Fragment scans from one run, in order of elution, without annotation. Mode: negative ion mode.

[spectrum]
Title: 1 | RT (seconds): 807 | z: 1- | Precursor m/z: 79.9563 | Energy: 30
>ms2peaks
{79.956, 100}

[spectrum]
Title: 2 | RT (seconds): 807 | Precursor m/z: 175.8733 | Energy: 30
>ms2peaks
{95.916, 100}

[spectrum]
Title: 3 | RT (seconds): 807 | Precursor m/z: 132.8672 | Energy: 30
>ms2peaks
{68.995, 38}
{77.014, 2}
{82.998, 2}
{85.987, 2}
{106.004, 3}
{106.039, 2}
{112.985, 13}
{115.920, 28}
{132.867, 100}

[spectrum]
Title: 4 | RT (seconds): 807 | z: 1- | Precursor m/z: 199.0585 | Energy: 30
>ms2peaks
{61.987, 100}

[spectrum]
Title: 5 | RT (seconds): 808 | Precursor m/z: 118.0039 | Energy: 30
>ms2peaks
{66.009, 100}
{100.925, 9}
{118.004, 19}

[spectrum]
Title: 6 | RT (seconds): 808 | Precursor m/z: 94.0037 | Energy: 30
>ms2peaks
{66.009, 20}
{67.000, 19}
{79.956, 25}
{94.004, 100}

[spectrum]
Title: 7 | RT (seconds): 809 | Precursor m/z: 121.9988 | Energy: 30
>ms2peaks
{50.912, 8}
{55.927, 8}
{61.987, 99}
{79.956, 17}
{96.019, 100}
{119.912, 13}

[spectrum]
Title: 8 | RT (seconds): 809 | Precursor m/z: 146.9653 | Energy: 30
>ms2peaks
{61.987, 100}

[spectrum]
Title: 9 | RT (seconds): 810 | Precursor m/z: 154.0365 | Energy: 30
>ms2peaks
{66.009, 9}
{75.079, 4}
{85.003, 72}
{87.999, 89}
{96.959, 8}
{127.025, 100}
{128.037, 5}
{154.037, 8}

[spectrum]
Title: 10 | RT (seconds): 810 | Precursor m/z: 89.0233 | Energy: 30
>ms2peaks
{50.615, 7}
{57.060, 8}
{81.056, 8}
{87.473, 8}
{89.023, 100}

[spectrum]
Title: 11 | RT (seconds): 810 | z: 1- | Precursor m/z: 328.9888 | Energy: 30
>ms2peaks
{70.301, 10}
{78.626, 11}
{98.943, 13}
{102.784, 11}
{144.991, 100}
{160.361, 13}
{164.887, 26}

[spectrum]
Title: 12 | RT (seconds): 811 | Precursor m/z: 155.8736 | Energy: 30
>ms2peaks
{57.974, 100}
{66.008, 4}
{77.005, 16}
{80.964, 26}
{85.003, 27}
{93.000, 6}
{108.990, 13}
{113.925, 13}
{155.874, 78}

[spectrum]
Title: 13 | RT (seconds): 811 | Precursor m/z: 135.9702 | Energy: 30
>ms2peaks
{65.013, 4}
{66.008, 5}
{93.020, 5}
{109.941, 100}
{135.970, 20}

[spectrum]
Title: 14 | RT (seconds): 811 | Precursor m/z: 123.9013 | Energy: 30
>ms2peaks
{65.997, 6}
{79.908, 3}
{79.956, 6}
{94.980, 7}
{96.020, 25}
{96.959, 7}
{100.998, 3}
{123.901, 100}

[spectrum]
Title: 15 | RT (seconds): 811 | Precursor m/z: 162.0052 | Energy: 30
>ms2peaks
{61.987, 22}
{66.009, 37}
{115.920, 100}
{116.920, 8}
{118.015, 58}
{118.992, 6}
{125.899, 7}

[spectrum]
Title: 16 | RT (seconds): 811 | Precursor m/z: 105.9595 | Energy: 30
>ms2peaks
{56.012, 2}
{65.013, 8}
{70.007, 3}
{105.960, 100}

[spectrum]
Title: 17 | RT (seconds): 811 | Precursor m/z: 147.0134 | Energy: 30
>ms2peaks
{61.987, 100}

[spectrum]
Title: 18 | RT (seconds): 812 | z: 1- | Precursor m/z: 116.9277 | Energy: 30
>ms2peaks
{66.009, 16}
{90.009, 2}
{99.925, 25}
{100.925, 3}
{116.928, 100}

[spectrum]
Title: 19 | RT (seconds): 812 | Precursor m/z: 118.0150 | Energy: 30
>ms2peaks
{66.009, 100}
{100.925, 7}
{118.015, 71}

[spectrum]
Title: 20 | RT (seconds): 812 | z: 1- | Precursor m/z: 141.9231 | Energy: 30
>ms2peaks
{99.925, 100}
{100.925, 7}
{109.933, 11}
{141.923, 7}

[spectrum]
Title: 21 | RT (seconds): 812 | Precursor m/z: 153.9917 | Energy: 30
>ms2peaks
{66.009, 7}
{85.003, 73}
{87.999, 91}
{96.959, 6}
{127.025, 100}
{153.992, 66}

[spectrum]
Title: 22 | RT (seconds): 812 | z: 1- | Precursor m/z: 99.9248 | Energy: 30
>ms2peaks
{79.674, 1}
{80.179, 1}
{80.995, 2}
{92.627, 8}
{99.925, 100}

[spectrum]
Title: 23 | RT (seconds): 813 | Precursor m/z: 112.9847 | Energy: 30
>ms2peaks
{68.995, 100}
{95.951, 6}

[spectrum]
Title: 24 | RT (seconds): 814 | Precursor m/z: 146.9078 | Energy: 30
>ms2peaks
{61.987, 100}

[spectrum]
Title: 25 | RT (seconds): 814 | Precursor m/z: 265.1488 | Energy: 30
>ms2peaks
{50.520, 4}
{53.890, 4}
{56.133, 4}
{79.160, 4}
{83.194, 5}
{96.959, 69}
{158.688, 6}
{265.149, 100}

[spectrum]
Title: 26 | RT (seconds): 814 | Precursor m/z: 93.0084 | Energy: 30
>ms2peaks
{65.013, 24}
{65.997, 100}
{93.008, 42}

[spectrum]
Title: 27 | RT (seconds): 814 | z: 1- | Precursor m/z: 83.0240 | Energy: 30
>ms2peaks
{59.413, 3}
{65.796, 3}
{66.958, 5}
{77.851, 3}
{80.533, 3}
{83.024, 100}

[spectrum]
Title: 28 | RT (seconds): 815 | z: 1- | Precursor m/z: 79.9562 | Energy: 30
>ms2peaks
{79.956, 100}

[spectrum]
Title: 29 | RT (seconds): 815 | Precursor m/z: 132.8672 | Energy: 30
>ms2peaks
{68.995, 43}
{106.004, 4}
{112.985, 17}
{115.003, 3}
{115.920, 35}
{132.867, 100}

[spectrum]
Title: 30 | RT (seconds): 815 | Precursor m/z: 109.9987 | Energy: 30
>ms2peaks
{65.997, 2}
{66.008, 3}
{99.925, 3}
{109.999, 100}

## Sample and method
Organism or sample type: Homo sapiens
Instrument: Thermo Q Exactive Orbitrap
Time: 24 h
Material: cultured cells
Strain: T24 bladder cancer cell line
Method: negative mode, reversed phase
Treatment: normoxia (control)
Sample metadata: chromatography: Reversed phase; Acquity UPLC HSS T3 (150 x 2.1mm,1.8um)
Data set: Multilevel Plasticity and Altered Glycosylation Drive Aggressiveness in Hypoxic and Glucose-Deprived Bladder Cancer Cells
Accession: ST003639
